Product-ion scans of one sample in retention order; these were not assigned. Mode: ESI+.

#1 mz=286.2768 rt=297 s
moz = 243.880 | relInt = 100; moz = 222.896 | relInt = 94; moz = 114.918 | relInt = 78; moz = 218.988 | relInt = 76; moz = 120.081 | relInt = 71; moz = 244.884 | relInt = 69; moz = 246.889 | relInt = 69; moz = 103.074 | relInt = 66; moz = 243.107 | relInt = 66; moz = 197.865 | relInt = 62; moz = 266.262 | relInt = 60; moz = 113.058 | relInt = 57; moz = 216.207 | relInt = 54; moz = 230.873 | relInt = 54; moz = 267.256 | relInt = 54; moz = 243.234 | relInt = 53; moz = 284.276 | relInt = 51; moz = 192.988 | relInt = 50

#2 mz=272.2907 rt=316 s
moz = 272.292 | relInt = 100; moz = 211.978 | relInt = 12; moz = 254.294 | relInt = 12; moz = 184.891 | relInt = 12; moz = 229.998 | relInt = 11; moz = 231.950 | relInt = 10; moz = 233.951 | relInt = 9; moz = 270.131 | relInt = 9; moz = 270.322 | relInt = 9; moz = 197.912 | relInt = 9; moz = 231.024 | relInt = 8; moz = 156.886 | relInt = 8; moz = 226.093 | relInt = 8; moz = 229.013 | relInt = 8; moz = 232.811 | relInt = 8; moz = 225.212 | relInt = 7; moz = 156.987 | relInt = 7; moz = 230.976 | relInt = 7

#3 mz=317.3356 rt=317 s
moz = 255.873 | relInt = 100; moz = 92.997 | relInt = 91; moz = 211.099 | relInt = 87; moz = 115.966 | relInt = 80; moz = 185.882 | relInt = 80; moz = 198.938 | relInt = 73; moz = 258.862 | relInt = 71; moz = 311.886 | relInt = 71; moz = 264.874 | relInt = 68; moz = 253.876 | relInt = 59; moz = 297.861 | relInt = 55; moz = 205.970 | relInt = 52

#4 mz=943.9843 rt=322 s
moz = 943.988 | relInt = 100; moz = 273.985 | relInt = 14; moz = 932.091 | relInt = 14; moz = 797.852 | relInt = 12; moz = 899.537 | relInt = 11; moz = 735.628 | relInt = 11; moz = 902.570 | relInt = 11; moz = 680.753 | relInt = 10; moz = 926.320 | relInt = 10; moz = 329.038 | relInt = 9; moz = 922.983 | relInt = 9; moz = 815.680 | relInt = 9; moz = 925.351 | relInt = 9; moz = 901.614 | relInt = 9; moz = 867.649 | relInt = 8; moz = 876.512 | relInt = 8; moz = 506.070 | relInt = 7; moz = 880.987 | relInt = 7

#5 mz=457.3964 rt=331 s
moz = 457.395 | relInt = 100; moz = 398.318 | relInt = 39; moz = 358.762 | relInt = 14; moz = 227.942 | relInt = 14; moz = 97.990 | relInt = 13; moz = 282.284 | relInt = 13; moz = 333.048 | relInt = 12; moz = 190.068 | relInt = 11; moz = 240.821 | relInt = 11; moz = 260.808 | relInt = 11; moz = 346.853 | relInt = 10; moz = 216.853 | relInt = 10; moz = 399.326 | relInt = 10; moz = 278.730 | relInt = 10; moz = 380.315 | relInt = 10; moz = 346.017 | relInt = 9; moz = 362.301 | relInt = 9; moz = 160.934 | relInt = 9

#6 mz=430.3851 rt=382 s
moz = 311.290 | relInt = 100; moz = 430.382 | relInt = 28; moz = 312.293 | relInt = 15; moz = 288.936 | relInt = 10; moz = 281.800 | relInt = 9; moz = 156.897 | relInt = 7; moz = 230.861 | relInt = 7; moz = 397.248 | relInt = 7; moz = 369.131 | relInt = 7; moz = 411.263 | relInt = 7; moz = 368.360 | relInt = 6; moz = 411.327 | relInt = 6; moz = 427.361 | relInt = 6; moz = 382.794 | relInt = 6; moz = 351.141 | relInt = 5; moz = 279.880 | relInt = 5; moz = 324.318 | relInt = 5; moz = 285.878 | relInt = 5

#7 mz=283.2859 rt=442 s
moz = 265.250 | relInt = 100; moz = 247.244 | relInt = 30; moz = 215.885 | relInt = 28; moz = 248.243 | relInt = 28; moz = 243.881 | relInt = 26; moz = 192.185 | relInt = 20; moz = 209.190 | relInt = 20; moz = 226.217 | relInt = 20; moz = 167.141 | relInt = 18; moz = 266.255 | relInt = 18; moz = 205.190 | relInt = 17; moz = 138.962 | relInt = 17; moz = 199.204 | relInt = 17; moz = 198.182 | relInt = 16; moz = 261.937 | relInt = 16; moz = 129.124 | relInt = 15; moz = 245.061 | relInt = 15; moz = 220.869 | relInt = 14

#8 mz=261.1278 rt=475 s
moz = 261.129 | relInt = 100; moz = 217.887 | relInt = 20; moz = 246.115 | relInt = 14; moz = 189.054 | relInt = 12; moz = 204.963 | relInt = 11; moz = 243.892 | relInt = 11; moz = 191.890 | relInt = 10; moz = 183.854 | relInt = 10; moz = 222.863 | relInt = 9; moz = 235.889 | relInt = 8; moz = 179.850 | relInt = 8; moz = 241.893 | relInt = 8

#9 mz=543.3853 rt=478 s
moz = 543.382 | relInt = 100; moz = 302.790 | relInt = 16; moz = 123.943 | relInt = 14; moz = 523.414 | relInt = 14; moz = 436.163 | relInt = 13; moz = 392.320 | relInt = 13; moz = 442.236 | relInt = 12; moz = 261.940 | relInt = 12; moz = 462.651 | relInt = 11; moz = 485.220 | relInt = 11; moz = 376.092 | relInt = 11; moz = 540.348 | relInt = 11; moz = 524.703 | relInt = 11; moz = 250.068 | relInt = 10; moz = 235.972 | relInt = 10; moz = 484.248 | relInt = 10; moz = 255.959 | relInt = 10; moz = 276.877 | relInt = 10

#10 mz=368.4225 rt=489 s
moz = 368.423 | relInt = 100; moz = 268.261 | relInt = 13; moz = 295.186 | relInt = 10; moz = 323.218 | relInt = 10; moz = 341.246 | relInt = 9; moz = 281.816 | relInt = 9; moz = 129.984 | relInt = 8; moz = 285.007 | relInt = 7; moz = 285.807 | relInt = 6; moz = 314.794 | relInt = 6; moz = 366.077 | relInt = 5

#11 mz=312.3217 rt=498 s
moz = 312.324 | relInt = 100; moz = 310.302 | relInt = 21; moz = 275.274 | relInt = 12; moz = 240.225 | relInt = 11; moz = 237.217 | relInt = 10; moz = 289.920 | relInt = 8; moz = 184.986 | relInt = 8; moz = 199.154 | relInt = 7; moz = 226.219 | relInt = 7; moz = 310.133 | relInt = 7; moz = 241.231 | relInt = 6; moz = 241.936 | relInt = 6; moz = 294.814 | relInt = 6; moz = 294.288 | relInt = 6; moz = 254.248 | relInt = 5; moz = 273.140 | relInt = 5; moz = 293.218 | relInt = 5; moz = 309.131 | relInt = 5

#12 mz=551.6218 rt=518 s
moz = 551.625 | relInt = 100; moz = 509.974 | relInt = 25; moz = 527.965 | relInt = 24; moz = 298.352 | relInt = 23; moz = 528.495 | relInt = 22; moz = 379.924 | relInt = 21; moz = 507.404 | relInt = 19; moz = 301.138 | relInt = 18; moz = 305.120 | relInt = 18; moz = 381.216 | relInt = 17; moz = 549.611 | relInt = 17; moz = 369.793 | relInt = 16; moz = 378.754 | relInt = 16; moz = 488.841 | relInt = 16; moz = 310.059 | relInt = 16; moz = 540.011 | relInt = 16; moz = 378.293 | relInt = 15; moz = 549.522 | relInt = 15

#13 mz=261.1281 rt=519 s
moz = 261.129 | relInt = 100; moz = 225.146 | relInt = 10; moz = 215.076 | relInt = 10; moz = 143.991 | relInt = 9; moz = 219.135 | relInt = 8; moz = 233.899 | relInt = 8; moz = 162.981 | relInt = 8; moz = 259.178 | relInt = 8; moz = 244.162 | relInt = 8; moz = 243.880 | relInt = 8; moz = 183.927 | relInt = 7; moz = 235.896 | relInt = 7; moz = 259.122 | relInt = 6; moz = 245.114 | relInt = 6; moz = 188.150 | relInt = 6; moz = 244.113 | relInt = 6

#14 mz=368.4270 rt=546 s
moz = 368.422 | relInt = 100; moz = 366.370 | relInt = 37; moz = 107.975 | relInt = 18; moz = 325.182 | relInt = 15; moz = 184.894 | relInt = 14; moz = 354.256 | relInt = 14; moz = 299.118 | relInt = 13; moz = 226.216 | relInt = 13; moz = 254.253 | relInt = 12; moz = 284.819 | relInt = 12; moz = 285.007 | relInt = 12; moz = 129.983 | relInt = 12; moz = 349.344 | relInt = 12; moz = 355.057 | relInt = 12; moz = 366.138 | relInt = 12; moz = 350.340 | relInt = 11; moz = 197.974 | relInt = 11; moz = 241.250 | relInt = 11

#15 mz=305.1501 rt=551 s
moz = 305.153 | relInt = 100; moz = 245.105 | relInt = 14; moz = 129.980 | relInt = 13; moz = 129.061 | relInt = 11; moz = 215.027 | relInt = 11; moz = 261.139 | relInt = 10; moz = 213.245 | relInt = 9; moz = 265.140 | relInt = 9; moz = 147.095 | relInt = 8

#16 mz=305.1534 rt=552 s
moz = 305.154 | relInt = 100; moz = 275.146 | relInt = 21; moz = 248.103 | relInt = 11; moz = 178.110 | relInt = 11; moz = 264.127 | relInt = 11; moz = 288.152 | relInt = 10; moz = 261.133 | relInt = 10; moz = 219.110 | relInt = 10; moz = 289.165 | relInt = 9; moz = 199.884 | relInt = 9; moz = 287.106 | relInt = 8; moz = 258.114 | relInt = 7; moz = 147.093 | relInt = 5

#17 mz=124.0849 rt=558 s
moz = 124.085 | relInt = 100; moz = 122.095 | relInt = 17; moz = 103.957 | relInt = 10; moz = 93.055 | relInt = 9; moz = 107.078 | relInt = 9; moz = 94.063 | relInt = 8; moz = 121.965 | relInt = 7; moz = 121.086 | relInt = 6

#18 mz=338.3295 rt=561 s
moz = 321.314 | relInt = 100; moz = 303.299 | relInt = 55; moz = 322.315 | relInt = 46; moz = 268.261 | relInt = 27; moz = 198.185 | relInt = 19; moz = 237.211 | relInt = 19; moz = 114.089 | relInt = 19; moz = 266.252 | relInt = 18; moz = 100.112 | relInt = 17; moz = 100.076 | relInt = 16; moz = 150.138 | relInt = 16; moz = 163.146 | relInt = 16; moz = 225.215 | relInt = 16; moz = 226.222 | relInt = 16; moz = 282.277 | relInt = 16; moz = 207.207 | relInt = 16; moz = 209.190 | relInt = 16; moz = 125.099 | relInt = 16

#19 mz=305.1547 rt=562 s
moz = 305.158 | relInt = 100; moz = 290.188 | relInt = 14; moz = 192.083 | relInt = 12; moz = 222.872 | relInt = 11; moz = 300.168 | relInt = 11; moz = 208.107 | relInt = 11; moz = 195.091 | relInt = 9; moz = 303.139 | relInt = 9; moz = 275.145 | relInt = 8; moz = 277.142 | relInt = 8; moz = 91.049 | relInt = 8; moz = 244.097 | relInt = 8; moz = 204.081 | relInt = 5; moz = 193.962 | relInt = 5

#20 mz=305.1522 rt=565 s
moz = 305.154 | relInt = 100; moz = 256.105 | relInt = 16; moz = 302.278 | relInt = 11; moz = 302.181 | relInt = 9; moz = 303.115 | relInt = 8; moz = 162.989 | relInt = 6; moz = 301.987 | relInt = 6

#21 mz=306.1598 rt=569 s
moz = 304.298 | relInt = 100; moz = 275.145 | relInt = 78; moz = 260.134 | relInt = 65; moz = 220.102 | relInt = 61; moz = 304.085 | relInt = 58; moz = 103.105 | relInt = 56; moz = 288.243 | relInt = 53; moz = 262.832 | relInt = 52; moz = 263.161 | relInt = 52; moz = 306.158 | relInt = 45; moz = 281.896 | relInt = 40; moz = 266.025 | relInt = 39; moz = 269.135 | relInt = 36; moz = 274.147 | relInt = 35; moz = 288.179 | relInt = 35; moz = 304.151 | relInt = 35; moz = 302.243 | relInt = 29

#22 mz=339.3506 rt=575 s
moz = 321.314 | relInt = 100; moz = 303.301 | relInt = 64; moz = 304.312 | relInt = 61; moz = 322.321 | relInt = 52; moz = 296.332 | relInt = 28; moz = 111.114 | relInt = 26; moz = 137.127 | relInt = 25; moz = 121.099 | relInt = 24; moz = 282.278 | relInt = 23; moz = 128.109 | relInt = 21; moz = 223.205 | relInt = 21; moz = 269.863 | relInt = 21; moz = 321.281 | relInt = 21; moz = 325.161 | relInt = 21; moz = 191.179 | relInt = 20; moz = 240.228 | relInt = 20; moz = 280.263 | relInt = 20; moz = 195.168 | relInt = 19

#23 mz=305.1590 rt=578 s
moz = 305.156 | relInt = 100; moz = 213.063 | relInt = 13; moz = 265.156 | relInt = 12; moz = 259.115 | relInt = 11; moz = 258.108 | relInt = 11; moz = 290.157 | relInt = 11; moz = 242.088 | relInt = 10; moz = 246.109 | relInt = 10; moz = 213.042 | relInt = 9; moz = 263.152 | relInt = 9; moz = 236.902 | relInt = 8; moz = 261.130 | relInt = 8; moz = 303.191 | relInt = 8; moz = 262.127 | relInt = 8; moz = 112.851 | relInt = 7; moz = 248.125 | relInt = 5

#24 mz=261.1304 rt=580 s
moz = 261.127 | relInt = 100; moz = 259.211 | relInt = 15; moz = 216.133 | relInt = 12; moz = 245.120 | relInt = 11; moz = 248.138 | relInt = 7; moz = 205.086 | relInt = 7; moz = 247.114 | relInt = 6

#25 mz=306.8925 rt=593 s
moz = 305.155 | relInt = 100; moz = 305.203 | relInt = 19; moz = 265.162 | relInt = 12; moz = 215.070 | relInt = 11; moz = 216.903 | relInt = 11; moz = 240.898 | relInt = 11; moz = 289.162 | relInt = 10; moz = 186.993 | relInt = 9; moz = 260.128 | relInt = 9; moz = 303.288 | relInt = 9; moz = 239.920 | relInt = 8; moz = 304.297 | relInt = 8; moz = 305.296 | relInt = 7; moz = 291.911 | relInt = 5; moz = 304.167 | relInt = 5; moz = 264.185 | relInt = 5

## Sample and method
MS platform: maXis
This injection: blank or medium control
Title: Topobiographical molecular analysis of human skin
